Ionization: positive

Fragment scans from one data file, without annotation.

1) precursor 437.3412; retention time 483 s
mz,intensity
81.0699,100
437.3472,98
149.0962,89

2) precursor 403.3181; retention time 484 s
mz,intensity
403.3184,100

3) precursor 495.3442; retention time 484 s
mz,intensity
495.3393,100
379.2610,28
437.3026,11

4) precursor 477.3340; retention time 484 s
mz,intensity
477.3332,100

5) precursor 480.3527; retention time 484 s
mz,intensity
480.3531,100
53.3728,5

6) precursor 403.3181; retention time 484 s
mz,intensity
403.3184,100

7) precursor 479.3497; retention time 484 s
mz,intensity
479.3496,100
53.2613,5

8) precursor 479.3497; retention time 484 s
mz,intensity
479.3490,100

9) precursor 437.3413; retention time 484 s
mz,intensity
437.3422,100
419.3311,19

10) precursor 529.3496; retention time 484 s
mz,intensity
123.0416,100

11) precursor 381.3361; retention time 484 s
mz,intensity
381.3362,100

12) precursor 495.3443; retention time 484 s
mz,intensity
495.3427,100
379.2607,38

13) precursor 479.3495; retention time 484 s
mz,intensity
479.3474,100

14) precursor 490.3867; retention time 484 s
mz,intensity
490.3865,100
54.4877,5

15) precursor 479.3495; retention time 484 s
mz,intensity
479.3495,100
53.2613,5

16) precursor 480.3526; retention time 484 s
mz,intensity
202.0777,100
468.4044,31
203.0808,14
474.3939,11
469.4078,9
403.3180,9
381.3361,7
437.3412,4
441.3727,4
475.3972,4
110.0199,3
480.3526,3
470.3626,3
477.3338,3

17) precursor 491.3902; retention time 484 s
mz,intensity
468.4044,100
469.4078,32
491.3902,30
479.3495,29
480.3527,9
470.4104,6

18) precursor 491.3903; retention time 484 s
mz,intensity
491.3905,100
54.5992,5

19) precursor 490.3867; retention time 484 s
mz,intensity
490.3862,100

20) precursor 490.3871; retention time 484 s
mz,intensity
490.3867,100
54.4876,5

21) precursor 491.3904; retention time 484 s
mz,intensity
491.3907,100
54.5992,5

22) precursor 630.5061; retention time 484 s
mz,intensity
630.5064,100
70.0568,5

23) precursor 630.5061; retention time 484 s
mz,intensity
630.5096,100
72.0808,49

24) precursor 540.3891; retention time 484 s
mz,intensity
75.0441,100

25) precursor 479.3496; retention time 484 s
mz,intensity
479.3495,100

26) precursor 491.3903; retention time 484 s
mz,intensity
491.3903,100

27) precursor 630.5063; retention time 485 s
mz,intensity
630.5060,100
72.0808,39
70.0569,5

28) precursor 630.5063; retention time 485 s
mz,intensity
490.3867,100
468.4045,98
590.5140,80
630.5064,53
591.5174,33
469.4079,31
491.3899,29
572.5034,11
450.3938,10
592.5204,7
492.3915,5
470.4105,5
573.5065,5

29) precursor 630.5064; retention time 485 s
mz,intensity
630.5153,100
72.0808,21

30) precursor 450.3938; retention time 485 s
mz,intensity
450.3938,100

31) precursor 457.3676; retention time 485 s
mz,intensity
457.3676,100

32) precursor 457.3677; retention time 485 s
mz,intensity
457.3678,100
439.3566,31

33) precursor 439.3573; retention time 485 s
mz,intensity
439.3607,100

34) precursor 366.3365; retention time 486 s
mz,intensity
366.3365,100

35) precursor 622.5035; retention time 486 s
mz,intensity
441.3727,100
622.5035,44
442.3757,39
336.3260,35
444.3680,10
337.3294,9
443.3795,5

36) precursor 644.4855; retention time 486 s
mz,intensity
441.3727,100
366.3364,57
423.3621,48
622.5035,44
442.3757,39
644.4855,34
424.3649,17
623.5069,15
367.3400,15
444.3680,10
443.3795,5

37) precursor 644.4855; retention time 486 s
mz,intensity
644.4863,100
71.6101,5

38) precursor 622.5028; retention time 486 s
mz,intensity
184.0734,100
604.4934,9
86.0964,7
422.3629,6
138.0915,4
124.9998,3

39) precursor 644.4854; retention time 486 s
mz,intensity
644.4912,100
71.6104,5
585.3527,4
146.9819,3

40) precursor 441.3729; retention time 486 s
mz,intensity
441.3755,100
423.3639,32
109.1012,17
95.0856,16

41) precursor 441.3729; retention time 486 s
mz,intensity
441.3726,100
423.3617,35

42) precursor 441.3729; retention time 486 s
mz,intensity
441.3738,100
423.3645,44

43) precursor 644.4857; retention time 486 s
mz,intensity
644.4894,100
71.6103,5

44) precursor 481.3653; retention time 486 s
mz,intensity
481.3651,100

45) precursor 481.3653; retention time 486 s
mz,intensity
481.3640,100
53.4852,4

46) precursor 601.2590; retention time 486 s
mz,intensity
601.2557,100
513.2048,31
507.2754,9

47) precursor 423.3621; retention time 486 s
mz,intensity
423.3621,100

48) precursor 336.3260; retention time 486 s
mz,intensity
336.3260,100

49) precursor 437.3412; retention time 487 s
mz,intensity
437.3422,100

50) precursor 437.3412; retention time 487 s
mz,intensity
437.3430,100

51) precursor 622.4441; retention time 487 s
mz,intensity
622.4440,100

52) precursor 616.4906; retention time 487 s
mz,intensity
616.4905,100

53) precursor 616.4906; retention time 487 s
mz,intensity
616.4901,100

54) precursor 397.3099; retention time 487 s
mz,intensity
397.3083,100

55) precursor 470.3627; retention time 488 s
mz,intensity
470.3627,100

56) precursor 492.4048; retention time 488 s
mz,intensity
492.4046,100
488.4095,2

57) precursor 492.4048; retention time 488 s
mz,intensity
492.3912,100

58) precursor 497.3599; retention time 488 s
mz,intensity
497.3600,100

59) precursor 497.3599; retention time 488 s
mz,intensity
497.3600,100
479.3498,15

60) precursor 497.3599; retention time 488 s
mz,intensity
497.3598,100
479.3493,11
465.3340,10

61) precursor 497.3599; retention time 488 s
mz,intensity
497.3567,100

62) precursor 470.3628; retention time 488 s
mz,intensity
453.3362,100

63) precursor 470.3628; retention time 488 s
mz,intensity
435.3254,100

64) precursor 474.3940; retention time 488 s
mz,intensity
81.0699,100

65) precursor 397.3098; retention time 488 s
mz,intensity
397.3098,100

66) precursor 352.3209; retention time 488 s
mz,intensity
352.3210,100

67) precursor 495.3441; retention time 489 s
mz,intensity
495.3427,100
419.2921,75

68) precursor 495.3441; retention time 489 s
mz,intensity
495.3419,100
419.2917,33

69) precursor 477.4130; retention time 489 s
mz,intensity
477.3323,100

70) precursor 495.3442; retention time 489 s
mz,intensity
495.3429,100
419.2919,26

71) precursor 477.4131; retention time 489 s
mz,intensity
476.4098,100
477.4131,34

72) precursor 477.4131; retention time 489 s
mz,intensity
477.3331,100

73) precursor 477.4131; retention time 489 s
mz,intensity
477.3297,100

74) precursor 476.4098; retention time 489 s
mz,intensity
81.0699,100

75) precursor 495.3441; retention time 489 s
mz,intensity
495.3446,100

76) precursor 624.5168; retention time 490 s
mz,intensity
624.5154,100

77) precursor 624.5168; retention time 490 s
mz,intensity
606.5029,100
184.0734,85

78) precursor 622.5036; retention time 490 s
mz,intensity
622.5036,100

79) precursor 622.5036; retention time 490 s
mz,intensity
184.0734,100
604.4926,25
86.0964,8
586.4809,6

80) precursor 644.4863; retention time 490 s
mz,intensity
644.4873,100
71.6102,5

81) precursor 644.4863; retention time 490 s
mz,intensity
644.4870,100
71.6102,5
626.4751,3

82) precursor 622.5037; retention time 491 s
mz,intensity
184.0734,100
604.4923,23

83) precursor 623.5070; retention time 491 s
mz,intensity
184.0733,100
86.0964,39
124.9998,29
185.0767,18

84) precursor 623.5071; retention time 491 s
mz,intensity
622.5037,100
623.5072,44

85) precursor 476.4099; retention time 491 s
mz,intensity
476.3234,100

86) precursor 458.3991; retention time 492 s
mz,intensity
458.3992,100

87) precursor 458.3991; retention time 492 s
mz,intensity
458.3773,100

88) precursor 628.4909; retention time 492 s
mz,intensity
628.4913,100
69.8329,5

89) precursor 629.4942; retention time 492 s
mz,intensity
629.4948,100
69.9444,5

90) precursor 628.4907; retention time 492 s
mz,intensity
628.4908,100
69.8328,5

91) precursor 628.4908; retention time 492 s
mz,intensity
628.4911,100
69.8329,5
